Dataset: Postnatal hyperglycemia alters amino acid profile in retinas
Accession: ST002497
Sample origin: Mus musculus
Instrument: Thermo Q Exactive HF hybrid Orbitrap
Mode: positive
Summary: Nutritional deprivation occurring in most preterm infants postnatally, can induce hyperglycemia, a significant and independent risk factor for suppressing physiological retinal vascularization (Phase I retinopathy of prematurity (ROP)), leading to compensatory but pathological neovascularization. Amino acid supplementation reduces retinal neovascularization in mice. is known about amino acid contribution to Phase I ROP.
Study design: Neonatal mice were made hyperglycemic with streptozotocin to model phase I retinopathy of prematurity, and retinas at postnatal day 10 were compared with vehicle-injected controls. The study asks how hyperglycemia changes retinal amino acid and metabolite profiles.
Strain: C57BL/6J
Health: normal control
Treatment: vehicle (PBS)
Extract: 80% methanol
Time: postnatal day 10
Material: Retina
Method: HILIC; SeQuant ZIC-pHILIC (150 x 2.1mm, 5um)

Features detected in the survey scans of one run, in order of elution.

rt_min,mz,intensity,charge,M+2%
1.25,106.972,4.9e4,-,-
1.30,168.946,1.8e5,-,-
1.30,256.059,7.2e4,-,-
1.43,98.072,2.5e5,-,-
1.43,112.087,1.3e5,-,-
1.43,140.082,1.1e5,-,-
1.43,122.071,8.6e4,-,-
1.43,137.082,7.4e4,-,-
1.43,84.056,5.9e4,-,-
1.43,101.071,5.7e4,-,-
1.43,136.087,4.5e4,-,-
1.43,179.093,4.0e4,-,-
1.43,152.082,3.9e4,-,-
1.43,168.069,3.9e4,-,-
1.43,151.098,3.5e4,-,-
1.43,149.082,3.3e4,-,-
1.43,123.067,3.2e4,-,-
1.78,144.927,7.3e4,-,-
1.87,130.967,4.6e4,-,-
1.87,296.051,4.0e4,-,-
2.19,234.918,9.4e4,-,-
2.19,145.985,6.5e4,-,-
2.23,261.121,5.8e4,-,-
2.26,193.095,1.6e5,-,-
2.26,250.051,1.1e5,-,-
2.26,209.068,3.5e4,-,-
2.28,212.150,4.1e4,-,-
2.28,858.526,4.1e4,-,-
2.28,194.117,3.7e4,-,-
2.32,214.091,2.0e5,-,-
2.34,840.575,6.9e4,1,-
2.34,577.519,5.3e4,1,-
2.37,627.535,3.8e5,1,10
2.37,612.556,1.0e5,1,-
2.37,884.544,9.3e4,1,-
2.37,599.503,9.1e4,1,-
2.37,887.564,8.6e4,1,-
2.37,910.558,8.1e4,1,-
2.37,790.559,6.9e4,1,-
2.37,766.560,6.4e4,1,-
2.37,240.142,5.2e4,-,-
2.37,622.614,4.2e4,-,-
2.37,313.175,4.1e4,-,-
2.37,313.273,3.6e4,-,-
2.37,610.541,3.2e4,-,-
2.39,662.572,4.0e5,1,7
2.39,776.560,3.9e5,1,17
2.39,880.512,3.0e5,1,23
2.39,658.541,2.7e5,1,-
2.39,812.544,2.0e5,1,18
2.39,876.560,1.6e5,1,-
2.39,648.629,1.5e5,1,-
2.39,686.572,1.3e5,1,-
2.39,838.633,1.2e5,1,-
2.39,548.540,1.0e5,1,-
2.39,908.544,9.4e4,1,-
2.39,902.575,8.7e4,1,-
2.39,660.557,6.4e4,-,-
2.39,646.614,6.0e4,1,-
2.39,762.528,4.9e4,-,-
2.39,584.525,4.5e4,-,-
2.39,912.576,4.4e4,-,-
2.39,592.567,4.2e4,-,-
2.39,684.556,4.0e4,-,-
2.39,212.039,4.0e4,-,-
2.42,774.543,3.7e5,1,-
2.42,790.538,3.4e5,1,-
2.42,854.570,3.1e5,1,-
2.42,750.545,2.5e5,1,-
2.42,724.528,2.4e5,1,-
2.42,836.522,2.3e5,1,-
2.42,752.560,1.6e5,1,-
2.42,680.480,1.5e5,1,-
2.42,564.535,1.4e5,1,-
2.42,814.633,1.4e5,-,-
2.42,594.582,1.3e5,1,-
2.42,634.541,1.2e5,1,-
2.42,638.337,1.0e5,1,-
2.42,779.541,1.0e5,-,-
2.42,194.084,1.0e5,-,-
2.42,862.633,9.2e4,1,-
2.42,796.585,8.7e4,1,-
2.42,520.509,8.0e4,1,-
2.42,744.590,7.6e4,-,-
2.42,820.585,7.2e4,1,-
2.42,813.684,6.8e4,-,-
2.42,663.454,6.6e4,-,-
2.42,734.922,6.6e4,-,-
2.42,536.504,6.5e4,-,-
2.42,372.293,6.3e4,-,-
2.42,400.244,6.2e4,-,-
2.42,864.647,6.1e4,-,-
2.42,831.573,6.0e4,-,-
2.42,760.956,5.8e4,-,-
2.42,350.206,5.4e4,-,-
2.42,586.540,5.3e4,-,-
2.42,851.251,5.0e4,1,-
2.42,840.553,4.9e4,-,-
2.42,762.507,4.8e4,-,-
2.42,158.154,4.4e4,-,-
